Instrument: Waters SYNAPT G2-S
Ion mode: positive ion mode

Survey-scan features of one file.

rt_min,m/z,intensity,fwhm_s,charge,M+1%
0.51,282.904,2.3e2,20,-,-
0.57,110.009,2.3e3,16,-,-
0.57,140.962,2.3e3,25,-,-
0.57,108.962,1.6e3,16,-,-
0.57,214.917,1.3e3,16,-,-
0.57,112.967,1.1e3,16,-,-
0.57,124.970,1.0e3,28,-,-
0.57,152.951,8.4e2,25,-,-
0.57,295.195,7.2e2,84,-,-
0.57,255.857,7.0e2,25,-,-
0.57,129.015,6.8e2,20,-,-
0.57,247.865,4.4e2,16,-,-
0.57,259.856,3.6e2,20,-,-
0.57,192.934,3.6e2,56,-,-
0.57,259.894,3.5e2,72,-,-
0.57,318.862,2.4e2,87,-,-
0.57,127.968,2.3e2,23,-,-
0.57,398.836,1.9e2,36,-,-
0.57,223.094,1.6e2,23,-,-
0.57,257.250,1.6e2,33,-,-
0.57,261.131,1.2e2,28,-,-
0.63,304.895,8.0e2,23,-,-
0.63,226.952,6.7e2,28,-,-
0.63,429.238,3.0e2,59,-,-
0.63,310.873,1.9e2,36,-,-
0.71,262.862,3.1e2,72,-,-
0.71,182.986,1.8e2,41,-,-
0.76,365.106,2.4e3,16,1,11
0.84,131.930,1.7e3,16,-,-
0.84,133.928,6.0e2,31,-,-
0.84,358.979,2.5e2,23,-,-
0.84,121.029,2.3e2,40,-,-
0.84,116.030,1.6e2,36,-,-
0.90,418.134,2.0e3,16,-,-
0.90,401.126,1.3e3,16,-,-
0.90,480.109,9.0e2,23,-,-
0.90,219.054,7.3e2,12,-,-
0.90,280.082,5.5e2,35,-,-
0.90,340.104,5.2e2,12,-,-
0.90,152.056,4.5e2,25,-,-
0.90,251.127,4.4e2,28,-,-
0.90,225.109,3.9e2,41,-,-
0.90,136.062,3.7e2,20,-,-
0.90,358.112,3.4e2,20,-,-
0.90,177.956,3.2e2,40,-,-
0.90,237.110,3.1e2,28,-,-
0.90,230.957,2.5e2,68,-,-
0.90,172.152,2.2e2,36,-,-
0.90,114.066,2.2e2,64,-,-
0.90,167.917,2.1e2,68,-,-
0.90,144.983,2.1e2,36,-,-
0.90,195.931,1.6e2,44,-,-
0.98,140.994,3.6e2,12,-,-
1.04,179.991,4.3e2,36,-,-
1.04,336.872,1.3e2,31,-,-
1.09,152.905,2.2e2,23,-,-
1.09,177.959,2.0e2,51,-,-
1.17,190.933,3.4e2,44,-,-
1.17,245.878,2.3e2,44,-,-
1.17,341.215,1.8e2,48,-,-
1.23,267.133,2.6e2,44,-,-
1.23,125.972,2.3e2,33,-,-
1.23,138.958,1.9e2,41,-,-
1.23,370.839,1.6e2,41,-,-
1.23,228.233,1.5e2,31,-,-
1.31,414.266,4.5e2,61,-,-
1.31,104.107,2.1e2,61,-,-
1.37,140.963,7.5e2,48,-,-
1.37,181.989,2.2e2,36,-,-
1.37,145.955,2.2e2,41,-,-
1.45,132.969,4.5e2,31,-,-
1.45,235.168,3.8e2,33,-,-
1.45,114.948,2.2e2,36,-,-
1.45,189.946,1.8e2,40,-,-
1.45,201.956,1.6e2,20,-,-
1.45,148.040,1.3e2,16,-,-
1.50,236.939,3.1e2,61,-,-
1.50,105.034,2.5e2,41,-,-
1.50,323.227,2.4e2,41,-,-
1.50,309.937,1.9e2,36,-,-
1.50,234.933,1.8e2,23,-,-
1.56,219.936,4.8e2,33,-,-
1.56,174.992,3.2e2,41,-,-
1.56,189.936,2.4e2,72,-,-
1.56,160.990,2.3e2,20,-,-
1.56,202.896,2.1e2,48,-,-
1.56,123.056,2.1e2,28,-,-
1.56,226.158,1.7e2,31,-,-
1.56,116.931,1.7e2,23,-,-
1.64,260.890,5.0e2,33,-,-
1.64,114.092,3.6e2,72,-,-
1.64,163.076,1.7e2,23,-,-
1.70,213.889,4.1e2,41,-,-
1.70,151.922,2.9e2,44,-,-
1.70,238.889,2.8e2,40,-,-
1.70,192.947,2.7e2,25,-,-
1.70,194.952,1.6e2,36,-,-
1.78,114.971,4.3e2,64,-,-
1.78,192.938,2.9e2,33,-,-
1.78,155.985,2.7e2,81,-,-
1.83,194.118,2.0e3,23,-,-
1.83,254.858,4.4e2,25,-,-
1.83,244.868,3.1e2,28,-,-
1.83,258.854,3.0e2,13,-,-
1.83,114.980,2.4e2,100,-,-
1.83,152.951,2.2e2,21,-,-
1.83,353.196,2.1e2,49,-,-
1.91,381.081,7.4e2,25,-,-
1.91,141.936,4.9e2,20,-,-
1.97,340.104,2.5e3,12,-,-
1.97,238.072,1.5e3,12,-,-
1.97,280.082,1.3e3,12,-,-
1.97,195.100,1.2e3,20,-,-
1.97,440.116,9.5e2,15,-,-
1.97,298.094,8.2e2,12,-,-
1.97,220.061,7.7e2,12,-,-
2.17,112.051,1.9e3,21,-,-
2.26,136.062,1.2e3,21,-,-
2.32,780.373,1.6e3,30,-,-
2.32,180.175,1.6e3,35,-,-
2.32,137.965,1.3e3,46,-,-
2.40,182.962,1.5e3,88,-,-
2.40,188.144,1.3e3,68,-,-
2.46,164.144,2.3e3,54,-,-
2.46,237.110,1.6e3,114,-,-
2.53,838.646,1.2e3,30,-,-
2.61,174.128,2.0e3,47,-,-
2.61,171.100,1.4e3,26,-,-
2.67,223.094,2.2e3,17,-,-
2.67,207.100,1.8e3,111,-,-
2.67,114.966,1.6e3,164,-,-
2.90,223.131,2.3e3,147,-,-
2.90,190.159,1.4e3,88,-,-
2.96,186.128,1.4e3,63,-,-
2.96,295.152,1.0e3,96,-,-
3.02,157.084,9.0e2,62,-,-
3.02,283.152,8.4e2,29,-,-
3.10,686.370,2.4e3,29,-,-
3.10,658.350,2.4e3,24,-,-
3.10,267.157,1.5e3,163,-,-
3.10,263.126,1.3e3,88,-,-
3.10,848.380,1.1e3,29,-,-
3.10,435.139,1.1e3,54,-,-
3.10,141.984,1.1e3,158,-,-
3.16,139.123,1.2e3,166,-,-
3.16,309.167,8.9e2,145,-,-
3.24,221.116,2.1e3,142,-,-
3.24,277.141,1.2e3,137,-,-
3.24,239.165,1.0e3,41,-,-
3.24,194.118,9.9e2,154,-,-
3.30,351.214,1.1e3,149,-,-
3.30,173.079,9.2e2,83,-,-
3.39,409.236,2.5e3,33,-,-
3.39,265.141,2.1e3,126,-,-
3.39,146.060,8.9e2,21,-,-
3.39,365.193,7.5e2,38,-,-
3.45,118.066,1.4e3,50,-,-
3.51,255.121,8.0e2,34,-,-
3.73,100.957,1.5e3,178,-,-
3.73,193.930,1.2e3,158,-,-
3.73,696.352,9.9e2,17,-,-
3.73,179.105,8.4e2,38,-,-
3.79,449.155,1.1e3,150,-,-
3.79,307.152,6.5e2,58,-,-
3.87,555.288,1.2e3,29,-,-
3.87,815.205,1.0e3,21,-,-
3.93,237.147,2.0e3,188,-,-
3.93,673.339,1.5e3,50,-,-
3.93,279.157,1.5e3,117,-,-
3.99,281.173,6.9e2,33,-,-
4.08,366.139,2.1e3,29,-,-
4.08,271.152,1.3e3,29,-,-
4.08,178.159,1.2e3,125,-,-
4.22,810.616,2.0e3,21,-,-
4.22,644.665,2.0e3,37,-,-
4.22,773.398,1.5e3,21,-,-
4.22,239.164,1.0e3,34,-,-
4.22,102.013,1.0e3,166,-,-
4.22,181.122,5.5e2,21,-,-
4.28,644.832,1.5e3,33,-,-
4.28,803.596,1.1e3,25,-,-
4.28,230.890,1.1e3,137,-,-
4.28,815.366,9.7e2,24,-,-
4.28,260.149,8.0e2,29,-,-
4.36,694.337,1.5e3,20,-,-
4.36,115.964,1.3e3,170,-,-
4.36,205.083,7.6e2,37,-,-
4.42,285.131,2.3e3,21,-,-
4.42,695.174,1.4e3,20,-,-
4.42,227.127,1.2e3,21,-,-
4.48,349.199,1.5e3,166,-,-
4.48,755.374,1.3e3,49,-,-
4.56,246.863,1.0e3,116,-,-
4.56,172.123,7.9e2,87,-,-
4.70,644.999,2.0e3,20,-,-
4.70,555.868,1.8e3,29,-,-
4.70,778.010,1.6e3,17,-,-
4.76,235.131,1.9e3,187,-,-
4.76,115.094,9.1e2,78,-,-
4.76,139.007,8.9e2,33,-,-
4.76,293.173,8.9e2,100,-,-
4.76,305.173,6.8e2,74,-,-
4.84,676.336,1.4e3,25,-,-
4.84,782.607,9.1e2,29,-,-
4.84,115.980,5.3e2,21,-,-
4.90,788.583,2.2e3,21,-,-
4.90,803.601,2.0e3,24,-,-
4.90,249.147,9.6e2,104,-,-
4.90,323.183,5.3e2,33,-,-
4.96,803.796,1.7e3,42,-,-
4.96,117.073,7.3e2,100,-,-
4.96,136.931,7.1e2,54,-,-
4.96,182.962,6.1e2,66,-,-
5.04,788.781,1.7e3,21,-,-
5.10,257.136,2.2e3,37,-,-
5.10,218.157,1.3e3,161,-,-
5.10,173.079,8.1e2,46,-,-
5.10,260.148,7.0e2,33,-,-
5.10,533.249,6.6e2,82,-,-
5.10,199.181,6.4e2,51,-,-
5.18,457.229,1.5e3,12,-,-
5.18,193.121,6.1e2,33,-,-
5.18,414.269,5.7e2,22,-,-
5.24,309.203,7.5e2,37,-,-
5.32,648.494,1.2e3,20,-,-
5.32,161.097,7.9e2,36,-,-
5.32,239.167,7.6e2,17,-,-
5.38,817.422,2.5e3,20,-,-
5.38,335.219,7.0e2,95,-,-
5.38,105.955,5.4e2,24,-,-
5.52,159.084,1.1e3,161,-,-
6.52,756.373,1.4e3,86,-,-
6.59,237.147,2.3e3,60,-,-
6.59,781.191,1.9e3,56,-,-
6.59,784.195,1.4e3,68,-,-
6.67,812.804,1.7e3,25,-,-
6.73,308.192,1.6e3,72,-,-
6.82,748.498,2.5e3,47,-,-
6.82,319.188,2.4e3,21,-,-
6.82,365.193,1.9e3,47,-,-
6.82,277.141,1.8e3,47,-,-
6.82,846.828,1.7e3,30,-,-
6.88,235.131,2.3e3,51,-,-
6.88,291.156,2.2e3,51,-,-
6.88,653.829,2.0e3,46,-,-
6.88,823.753,1.7e3,30,-,-
6.88,321.167,1.4e3,35,-,-
6.88,309.166,1.1e3,26,-,-
6.94,367.209,2.1e3,60,-,-
6.94,812.968,1.9e3,30,-,-
6.94,325.199,1.7e3,77,-,-
6.94,161.133,1.6e3,149,-,-
6.94,337.198,1.4e3,72,-,-
6.94,239.164,1.3e3,56,-,-
6.94,750.548,1.2e3,65,-,-
6.94,173.132,1.0e3,110,-,-
6.94,335.181,9.6e2,46,-,-
7.02,220.207,2.5e3,35,-,-
7.02,321.204,2.3e3,98,-,-
7.02,784.396,1.7e3,55,-,-
7.02,353.208,1.7e3,46,-,-
7.02,650.660,1.3e3,30,-,-
7.02,377.229,1.3e3,73,-,-
7.02,177.128,1.2e3,81,-,-
7.02,280.264,1.1e3,63,-,-
7.09,257.136,2.2e3,60,-,-
7.09,375.213,2.0e3,30,-,-
7.09,425.251,2.0e3,42,-,-
7.09,399.217,2.0e3,51,-,-
7.09,323.220,1.9e3,60,-,-
7.09,276.233,1.9e3,51,-,-
7.09,227.128,1.9e3,43,-,-
7.09,195.138,1.8e3,65,-,-
7.09,207.137,1.7e3,51,-,-
7.09,253.179,1.5e3,63,-,-
7.09,210.222,1.5e3,44,-,-
7.09,281.210,1.4e3,77,-,-
7.09,365.172,1.2e3,72,-,-
7.09,111.969,1.1e3,47,-,-
7.17,137.096,1.1e3,64,-,-
7.23,386.241,1.5e3,60,-,-
7.23,140.068,1.5e3,82,-,-
7.23,384.225,1.4e3,46,-,-
7.23,149.097,1.2e3,56,-,-
7.23,653.663,1.2e3,63,-,-
7.23,650.994,1.1e3,43,-,-
7.31,133.102,2.1e3,144,-,-
7.31,224.238,2.0e3,34,-,-
7.31,750.381,1.8e3,56,-,-
7.31,411.237,1.8e3,30,-,-
7.31,123.081,1.5e3,64,-,-
7.31,233.114,1.3e3,21,-,-
7.31,131.086,1.2e3,102,-,-
7.31,114.965,1.2e3,51,-,-
7.31,264.269,9.5e2,25,-,-
7.38,147.117,1.9e3,154,-,-
7.38,145.101,1.7e3,131,-,-
7.38,181.159,1.4e3,94,-,-
7.38,273.184,1.4e3,115,-,-
7.38,165.128,1.2e3,81,-,-
7.38,111.081,1.2e3,55,-,-
7.38,379.246,1.0e3,46,-,-
7.44,344.261,2.4e3,51,-,-
7.44,223.169,2.3e3,98,-,-
7.44,209.154,2.2e3,103,-,-
7.44,207.032,2.0e3,26,-,-
7.44,346.277,1.7e3,47,-,-
7.44,821.861,1.3e3,30,-,-
7.44,344.233,1.1e3,55,-,-
7.44,399.195,9.7e2,33,-,-
7.52,463.301,2.4e3,30,-,-
7.52,441.350,2.1e3,33,-,-
7.52,137.988,2.1e3,175,-,-
7.52,823.743,1.8e3,38,-,-
7.52,252.269,1.4e3,38,-,-
7.52,421.291,1.2e3,25,-,-
7.52,167.144,1.1e3,68,-,-
7.52,278.180,7.9e2,30,-,-
7.58,289.179,2.5e3,102,-,-
7.58,349.178,2.5e3,86,-,-
7.58,325.219,1.7e3,81,-,-
7.58,259.206,1.5e3,110,-,-
7.58,353.212,1.4e3,26,-,-
7.58,309.183,1.3e3,64,-,-
7.58,607.350,1.2e3,25,-,-
7.58,308.295,9.1e2,38,-,-
7.67,247.130,1.2e3,47,-,-
7.67,374.307,1.1e3,22,-,-
7.67,461.287,9.5e2,26,-,-
7.67,240.269,9.4e2,25,-,-
7.73,302.305,1.9e3,38,-,-
7.73,714.868,1.7e3,60,-,-
7.73,409.256,1.5e3,89,-,-
7.73,796.412,1.5e3,17,-,-
7.73,264.082,1.5e3,148,-,-
7.73,261.145,1.4e3,81,-,-
7.73,117.072,1.4e3,64,-,-
7.73,334.275,1.3e3,38,-,-
7.73,189.130,1.3e3,38,-,-
7.73,143.088,1.2e3,26,-,-
7.73,172.171,1.0e3,30,-,-
7.81,650.827,1.5e3,30,-,-
7.81,397.289,1.4e3,59,-,-
7.81,401.316,1.2e3,33,-,-
7.87,305.210,2.4e3,30,-,-
7.87,381.293,2.3e3,33,-,-
7.87,292.301,1.4e3,30,-,-
7.87,276.269,1.2e3,30,-,-
7.87,559.351,1.0e3,37,-,-
7.87,194.118,8.8e2,55,-,-
7.93,118.087,1.8e3,161,-,-
7.93,213.185,1.6e3,76,-,-
7.93,367.188,1.5e3,76,-,-
7.93,309.240,1.5e3,76,-,-
7.93,217.196,1.5e3,89,-,-
7.93,233.190,1.4e3,59,-,-
7.93,183.138,1.1e3,65,-,-
7.93,280.300,1.1e3,30,-,-
8.02,359.219,1.9e3,26,-,-
8.02,579.351,1.6e3,68,-,-
8.02,307.168,1.4e3,81,-,-
8.02,235.206,1.4e3,119,-,-
8.02,125.097,9.2e2,33,-,-
8.02,325.178,8.9e2,30,-,-
8.08,209.190,1.8e3,42,-,-
8.08,296.229,1.7e3,110,-,-
8.08,195.175,1.3e3,77,-,-
8.08,225.185,1.2e3,114,-,-
8.08,303.193,1.2e3,38,-,-
8.08,445.292,1.1e3,30,-,-
8.08,346.247,8.7e2,47,-,-
8.16,265.216,2.0e3,103,-,-
8.16,203.180,1.7e3,114,-,-
8.16,357.203,1.1e3,43,-,-
8.16,201.164,1.0e3,33,-,-
8.16,141.128,1.0e3,47,-,-
8.16,111.117,1.0e3,47,-,-
8.16,534.296,8.4e2,43,-,-
8.22,353.208,1.9e3,56,-,-
8.22,381.347,1.5e3,30,-,-
8.22,259.168,1.5e3,38,-,-
8.22,358.236,1.2e3,46,-,-
8.22,315.231,1.1e3,43,-,-
8.22,187.148,1.1e3,47,-,-
8.22,111.969,9.6e2,38,-,-
8.31,388.358,2.5e3,38,-,-
8.31,319.311,1.6e3,47,-,-
8.31,296.332,1.2e3,25,-,-
8.31,392.250,1.2e3,17,-,-
8.31,715.209,1.1e3,30,-,-
8.31,211.206,1.0e3,47,-,-
8.37,580.360,1.1e3,42,-,-
8.43,371.259,1.4e3,59,-,-
8.43,318.316,1.3e3,30,-,-
8.43,440.293,1.0e3,30,-,-
8.51,219.175,2.2e3,93,-,-
8.51,455.296,1.9e3,68,-,-
8.51,571.352,1.8e3,42,-,-
8.51,515.370,1.5e3,26,-,-
8.51,365.267,1.5e3,124,-,-
